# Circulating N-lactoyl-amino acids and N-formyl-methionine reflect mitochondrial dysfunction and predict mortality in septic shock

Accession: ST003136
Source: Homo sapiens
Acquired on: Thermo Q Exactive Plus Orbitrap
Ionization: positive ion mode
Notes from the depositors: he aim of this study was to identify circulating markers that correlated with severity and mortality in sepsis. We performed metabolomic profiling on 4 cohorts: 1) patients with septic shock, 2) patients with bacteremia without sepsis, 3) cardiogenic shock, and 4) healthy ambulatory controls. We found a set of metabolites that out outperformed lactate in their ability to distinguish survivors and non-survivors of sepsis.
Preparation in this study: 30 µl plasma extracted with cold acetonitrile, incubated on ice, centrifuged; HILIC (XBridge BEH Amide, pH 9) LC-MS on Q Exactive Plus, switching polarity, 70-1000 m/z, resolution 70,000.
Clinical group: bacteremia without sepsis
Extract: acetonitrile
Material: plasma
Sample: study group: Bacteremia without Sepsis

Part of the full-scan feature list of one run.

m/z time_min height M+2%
144.113 8.04 4.9e4 -
259.064 8.04 4.4e4 -
233.028 8.04 3.4e4 -
172.133 8.04 3.0e4 -
89.107 8.04 2.5e4 -
219.083 8.06 4.8e5 -
84.044 8.06 2.1e5 -
175.198 8.06 1.3e5 -
116.090 8.06 1.2e5 -
217.054 8.06 1.1e5 -
253.096 8.06 7.5e4 -
148.108 8.06 4.8e4 -
283.026 8.06 4.2e4 -
128.082 8.06 4.2e4 -
393.194 8.06 4.0e4 -
351.173 8.06 3.7e4 -
520.121 8.06 3.6e4 -
542.103 8.06 3.4e4 -
257.039 8.06 2.9e4 -
175.127 8.08 9.1e5 -
175.125 8.08 7.2e5 -
177.061 8.08 4.2e5 -
155.079 8.08 4.0e5 -
74.097 8.08 2.8e5 -
205.155 8.08 2.6e5 -
213.075 8.08 2.2e5 -
175.132 8.08 1.9e5 -
235.057 8.08 1.3e5 -
177.119 8.08 1.3e5 -
146.980 8.08 1.3e5 -
145.108 8.08 1.3e5 -
371.213 8.08 1.1e5 -
275.038 8.08 9.5e4 -
295.078 8.08 9.3e4 -
74.023 8.08 7.5e4 -
179.090 8.08 7.1e4 -
193.035 8.08 5.5e4 -
331.133 8.08 5.3e4 -
373.155 8.08 4.1e4 -
489.192 8.08 3.7e4 -
491.169 8.08 3.4e4 -
202.108 8.08 3.2e4 -
333.034 8.08 3.0e4 -
478.099 8.08 2.6e4 -
349.231 8.10 3.6e5 -
133.100 8.10 1.6e5 -
116.074 8.10 1.1e5 -
87.079 8.10 5.6e4 -
129.114 8.10 5.3e4 -
387.170 8.10 5.0e4 -
500.081 8.10 2.8e4 -
103.087 8.10 2.7e4 -
117.074 8.12 7.5e5 -
88.076 8.12 5.5e5 -
75.055 8.12 5.0e5 -
246.181 8.12 2.0e5 -
112.087 8.12 2.0e5 -
73.063 8.12 6.7e4 -
146.093 8.12 5.8e4 -
128.101 8.12 5.1e4 -
511.174 8.12 3.3e4 -
70.065 8.14 6.9e5 -
158.093 8.14 6.9e5 -
191.139 8.14 6.3e5 -
129.102 8.14 6.3e5 26
157.108 8.14 1.6e5 -
97.076 8.14 1.3e5 -
147.105 8.14 1.3e5 -
119.090 8.14 1.1e5 -
327.009 8.14 8.6e4 -
114.103 8.14 8.2e4 -
252.134 8.14 7.2e4 -
132.077 8.14 5.5e4 -
113.107 8.14 4.2e4 -
399.347 8.14 4.1e4 -
173.103 8.14 3.8e4 -
385.141 8.14 3.7e4 -
156.082 8.14 3.3e4 -
305.027 8.14 3.2e4 -
150.027 8.14 3.1e4 -
267.072 8.14 3.1e4 -
287.244 8.14 3.1e4 -
207.051 8.16 2.6e5 -
311.035 8.16 2.3e5 -
345.148 8.16 1.8e5 -
527.252 8.16 1.4e5 -
85.076 8.16 1.4e5 -
98.096 8.16 1.2e5 -
117.102 8.16 1.1e5 -
365.189 8.16 1.0e5 -
477.150 8.16 7.7e4 -
154.061 8.16 6.8e4 -
131.129 8.16 5.6e4 -
399.157 8.16 5.1e4 -
435.159 8.16 4.8e4 -
323.167 8.16 4.7e4 -
387.030 8.16 4.0e4 -
178.123 8.16 3.7e4 -
493.119 8.16 3.5e4 -
483.168 8.16 3.2e4 -
465.108 8.16 3.0e4 -
321.225 8.16 2.8e4 -
521.114 8.16 2.6e4 -
122.060 8.16 2.5e4 -
102.091 8.18 9.1e5 -
162.132 8.18 5.6e5 -
359.164 8.18 4.5e5 -
185.069 8.18 3.7e5 -
100.076 8.18 2.6e5 -
289.053 8.18 2.5e5 -
114.066 8.18 2.1e5 -
293.218 8.18 1.8e5 -
337.182 8.18 1.4e5 -
134.094 8.18 1.2e5 -
98.060 8.18 1.1e5 -
112.076 8.18 9.6e4 -
479.123 8.18 8.6e4 -
175.086 8.18 8.4e4 -
98.071 8.18 8.3e4 -
375.138 8.18 7.4e4 -
117.068 8.18 7.2e4 -
87.046 8.18 5.6e4 -
439.203 8.18 5.5e4 -
82.065 8.18 5.5e4 -
239.106 8.18 5.4e4 -
409.012 8.18 3.6e4 -
527.131 8.18 3.5e4 -
543.225 8.18 3.3e4 -
99.092 8.20 5.1e5 -
128.071 8.20 3.5e5 -
85.084 8.20 2.8e5 -
101.107 8.20 9.9e4 -
133.092 8.20 7.6e4 -
457.141 8.20 5.4e4 -
84.083 8.20 3.7e4 -
175.275 8.20 2.7e4 -
147.108 8.22 2.0e5 -
147.121 8.22 1.2e5 -
133.102 8.22 1.1e5 -
130.082 8.22 1.0e5 -
116.107 8.22 7.6e4 -
175.136 8.22 7.0e4 -
133.104 8.22 5.5e4 -
147.132 8.22 5.2e4 -
507.125 8.22 5.0e4 -
147.123 8.22 5.0e4 -
130.093 8.22 4.9e4 -
116.076 8.22 4.6e4 -
513.236 8.22 4.4e4 -
147.101 8.22 4.0e4 -
187.067 8.22 4.0e4 -
361.122 8.22 3.9e4 -
147.092 8.22 3.8e4 -
147.126 8.22 3.4e4 -
137.107 8.22 3.1e4 -
133.114 8.22 2.6e4 -
134.101 8.24 8.6e5 -
231.069 8.24 1.3e5 -
279.203 8.24 1.3e5 -
492.114 8.24 1.2e5 -
116.067 8.24 9.8e4 -
315.200 8.24 9.5e4 -
118.075 8.24 6.7e4 -
485.144 8.24 6.7e4 -
111.092 8.24 6.7e4 -
183.110 8.24 5.9e4 -
638.220 8.24 5.4e4 -
463.161 8.24 5.3e4 -
499.132 8.24 4.1e4 -
660.201 8.24 4.0e4 -
116.084 8.24 3.6e4 -
77.070 8.24 3.0e4 -
190.157 8.24 2.9e4 -
514.096 8.26 1.6e5 -
179.128 8.26 1.2e5 -
273.080 8.26 1.1e5 -
85.065 8.26 1.1e5 -
260.197 8.26 9.5e4 -
357.249 8.26 8.2e4 -
290.269 8.26 4.7e4 -
163.133 8.26 4.2e4 -
505.150 8.26 4.2e4 -
430.994 8.26 4.1e4 -
247.043 8.26 4.1e4 -
138.053 8.26 4.0e4 -
289.045 8.26 3.6e4 -
517.105 8.26 3.4e4 -
345.049 8.26 3.3e4 -
186.072 8.26 2.9e4 -
495.123 8.26 2.8e4 -
290.057 8.26 2.8e4 -
120.081 8.26 2.7e4 -
175.083 8.26 2.7e4 -
171.053 8.28 1.2e5 -
536.078 8.28 7.0e4 -
558.060 8.28 4.9e4 -
145.097 8.28 2.9e4 -
88.076 8.30 5.7e5 -
110.071 8.30 2.5e5 -
144.102 8.30 1.3e5 -
